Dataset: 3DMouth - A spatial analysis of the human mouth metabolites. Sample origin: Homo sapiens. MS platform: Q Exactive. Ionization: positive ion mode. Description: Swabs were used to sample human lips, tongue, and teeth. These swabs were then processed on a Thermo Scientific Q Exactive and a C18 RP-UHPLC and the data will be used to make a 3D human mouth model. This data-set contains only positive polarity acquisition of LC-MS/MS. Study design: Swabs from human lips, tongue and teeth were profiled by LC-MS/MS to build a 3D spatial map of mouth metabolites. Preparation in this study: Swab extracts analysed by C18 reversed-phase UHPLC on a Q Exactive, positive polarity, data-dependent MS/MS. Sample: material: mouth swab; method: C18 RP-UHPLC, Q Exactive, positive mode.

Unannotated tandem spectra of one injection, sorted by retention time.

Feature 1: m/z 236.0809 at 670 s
SMALL [0-25%] | 83.0868; 84.9603; 87.0452; 89.0609; 90.9776; 101.0607; 111.0458; 113.9647; 129.0557; 155.9760; 156.0746; 163.0282; 170.9343; 172.0578; 173.0834; 174.0857; 179.1082; 181.0643; 183.9124; 185.9296; 186.9382; 193.0986; 201.9257; 203.9415; 214.0890; 214.9241; 217.1107; 218.1137; 219.9368; 228.9111; 229.0766; 231.9337
LARGE [25-100%] | 155.0701; 169.9327; 213.9225; 236.0802

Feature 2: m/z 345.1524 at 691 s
SMALL [0-25%] | 84.9612; 155.0726; 294.8734; 322.8678
LARGE [25-100%] | 345.1517

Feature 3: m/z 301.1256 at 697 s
SMALL [0-25%] | 155.0717; 213.9090; 254.8543; 254.8918; 256.8556; 267.9001
LARGE [25-100%] | 251.8893; 301.1255

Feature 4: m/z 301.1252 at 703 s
SMALL [0-25%] | 113.9658; 135.9765; 195.8983; 206.8905; 214.9479; 224.9002; 226.8959; 251.8890; 254.8528; 254.8900; 267.9016; 272.8653; 277.8659
LARGE [25-100%] | 301.1256

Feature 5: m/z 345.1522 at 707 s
SMALL [0-25%] | 155.0721; 167.1171; 313.9449; 322.8693
LARGE [25-100%] | 345.1516

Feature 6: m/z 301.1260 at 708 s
SMALL [0-25%] | 140.1730; 251.8891; 254.8528; 254.8920; 256.8884; 268.8563
LARGE [25-100%] | 301.1263
